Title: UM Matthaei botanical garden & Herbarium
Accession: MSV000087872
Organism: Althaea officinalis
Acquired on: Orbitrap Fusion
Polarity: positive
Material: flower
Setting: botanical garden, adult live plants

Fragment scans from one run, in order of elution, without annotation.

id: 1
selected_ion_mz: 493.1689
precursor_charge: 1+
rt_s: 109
Mz: [134.033,150.006,250.080,266.053,266.076]
y: [81,7,100,46,40]

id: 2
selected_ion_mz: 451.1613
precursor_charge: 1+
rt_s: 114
Mz: [104.107,136.062,184.064,268.104]
y: [7,18,100,19]

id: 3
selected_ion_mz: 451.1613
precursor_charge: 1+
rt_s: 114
Mz: [104.107,136.062,184.064,268.104]
y: [6,17,100,19]

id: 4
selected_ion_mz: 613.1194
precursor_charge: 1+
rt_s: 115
Mz: [118.087,213.980,231.989,330.026,334.969,335.007,346.021,365.028,481.075,497.070,613.118]
y: [4,3,17,7,4,4,17,100,6,68,15]

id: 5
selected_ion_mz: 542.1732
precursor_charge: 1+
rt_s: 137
Mz: [159.028,174.039,275.075,290.086,334.945]
y: [20,100,10,100,5]

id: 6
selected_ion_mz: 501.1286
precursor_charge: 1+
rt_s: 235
Mz: [219.018,309.065,327.075,334.847,334.886,395.101,423.200,455.122,501.125]
y: [7,41,100,5,8,8,3,25,8]

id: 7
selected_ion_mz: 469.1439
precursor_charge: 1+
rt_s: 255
Mz: [219.017,221.048,237.027,263.059,323.080,341.051,341.091,396.108,451.159,469.150]
y: [10,6,8,5,96,3,47,3,4,100]

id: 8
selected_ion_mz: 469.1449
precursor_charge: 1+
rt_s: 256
Mz: [219.018,221.049,237.028,263.059,323.080,341.091,396.110]
y: [9,4,10,4,100,56,4]

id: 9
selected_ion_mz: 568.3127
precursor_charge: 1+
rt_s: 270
Mz: [80.009,217.210,239.900,286.204,328.225,334.903,346.240,406.259,423.240,431.502,477.988,532.264,568.312]
y: [3,3,4,4,6,14,8,100,4,3,3,3,30]

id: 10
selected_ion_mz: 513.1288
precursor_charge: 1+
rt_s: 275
Mz: [68.012,73.064,82.922,136.018,179.037,217.002,235.012,245.047,249.045,263.060,273.043,291.054,321.064,334.841,334.879,335.017,339.076,351.272,359.080,363.059,367.072,393.085,407.101,423.238,467.127,513.127]
y: [3,3,4,4,5,5,4,7,8,7,26,13,100,8,13,6,58,8,7,5,23,19,22,4,6,42]

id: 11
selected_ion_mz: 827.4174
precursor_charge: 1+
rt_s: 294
Mz: [269.149,291.132,334.849,334.889,559.274,746.241,827.416]
y: [5,100,4,5,71,4,39]

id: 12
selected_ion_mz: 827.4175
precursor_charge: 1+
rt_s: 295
Mz: [57.910,269.148,291.132,334.919,334.986,463.099,471.029,549.892,559.275,746.110,789.940,827.416]
y: [4,6,100,18,6,5,5,7,84,7,6,47]

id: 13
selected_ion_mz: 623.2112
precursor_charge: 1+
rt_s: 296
Mz: [82.918,82.924,108.015,189.006,205.047,334.905,334.947,426.128,549.186,623.210]
y: [3,3,3,3,60,4,12,7,3,100]

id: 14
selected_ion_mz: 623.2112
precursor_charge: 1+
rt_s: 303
Mz: [205.047,428.144,429.155,623.210]
y: [100,13,4,70]

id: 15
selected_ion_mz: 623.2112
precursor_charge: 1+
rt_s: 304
Mz: [205.047,334.926,334.965,428.145,429.151,593.202,623.210]
y: [100,5,4,15,4,3,59]

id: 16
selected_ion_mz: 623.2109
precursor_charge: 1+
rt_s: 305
Mz: [139.129,172.978,205.047,334.899,334.934,334.989,335.061,428.145,429.152,623.210]
y: [3,3,100,4,7,5,3,11,4,81]

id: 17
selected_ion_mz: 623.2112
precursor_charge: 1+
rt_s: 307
Mz: [205.047,334.895,334.936,428.144,429.151,623.211]
y: [100,8,8,16,6,59]

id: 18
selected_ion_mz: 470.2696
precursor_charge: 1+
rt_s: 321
Mz: [60.082,127.033,349.195,367.205,426.279]
y: [3,8,29,12,100]

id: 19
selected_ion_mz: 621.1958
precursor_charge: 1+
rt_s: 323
Mz: [82.922,205.047,334.952,426.130,427.137,480.341,549.983,591.181,621.193]
y: [3,100,5,13,6,3,4,4,37]

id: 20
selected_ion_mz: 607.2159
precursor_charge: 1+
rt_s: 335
Mz: [55.971,82.919,95.013,160.174,299.055,334.924,334.962,335.022,410.133,467.327,559.202,607.216]
y: [3,3,3,3,9,6,10,4,27,3,4,100]

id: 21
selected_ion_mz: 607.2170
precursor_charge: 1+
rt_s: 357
Mz: [82.922,89.060,101.993,120.158,184.001,210.171,223.079,334.961,410.134,607.215]
y: [4,5,4,4,4,4,4,12,28,100]

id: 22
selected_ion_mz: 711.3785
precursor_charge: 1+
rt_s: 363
Mz: [87.044,89.060,133.086,267.068,268.071,271.062,285.078,307.099,308.095,335.014,347.131,365.141,383.152,384.154]
y: [3,7,4,100,4,4,35,3,5,4,22,23,75,5]

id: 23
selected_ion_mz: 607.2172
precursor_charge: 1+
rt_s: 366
Mz: [61.984,72.952,80.055,82.918,86.005,214.763,334.960,334.996,335.080,395.113,410.133,549.898,598.166,607.215]
y: [2,2,3,3,3,3,4,11,3,3,28,3,3,100]

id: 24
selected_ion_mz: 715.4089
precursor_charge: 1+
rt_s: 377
Mz: [89.060,245.047,267.068,285.078,308.094,349.146,367.156,385.167]
y: [3,13,100,41,5,17,25,33]

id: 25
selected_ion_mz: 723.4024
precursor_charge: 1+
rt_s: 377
Mz: [73.029,89.060,133.086,247.067,253.041,265.078,274.062,275.062,279.057,281.035,293.072,339.130,357.140,375.151,393.161,398.167,692.023]
y: [3,7,9,5,25,11,4,100,10,9,15,5,59,66,64,3,3]

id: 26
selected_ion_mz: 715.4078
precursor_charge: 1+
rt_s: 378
Mz: [89.060,245.047,267.068,285.078,308.096,349.146,350.152,367.157,385.167,386.172]
y: [4,40,100,36,7,31,3,50,50,3]

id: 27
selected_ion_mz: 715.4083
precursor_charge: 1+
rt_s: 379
Mz: [245.047,267.068,268.069,271.062,285.078,308.094,349.146,367.157,385.167]
y: [24,100,4,3,42,6,25,40,50]

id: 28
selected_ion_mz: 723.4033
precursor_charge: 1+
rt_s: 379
Mz: [73.029,89.060,133.086,247.068,253.041,265.078,274.063,275.062,279.057,281.035,293.073,316.088,339.130,357.140,375.151,393.161]
y: [3,6,4,4,13,10,3,100,4,4,16,5,3,42,49,52]

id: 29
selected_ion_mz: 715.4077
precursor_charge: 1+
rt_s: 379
Mz: [245.047,267.068,285.078,308.094,349.146,367.157,385.167]
y: [5,100,37,6,18,23,39]

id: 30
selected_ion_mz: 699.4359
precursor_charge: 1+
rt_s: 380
Mz: [89.060,369.195,387.205,410.221,699.434]
y: [3,100,56,6,15]
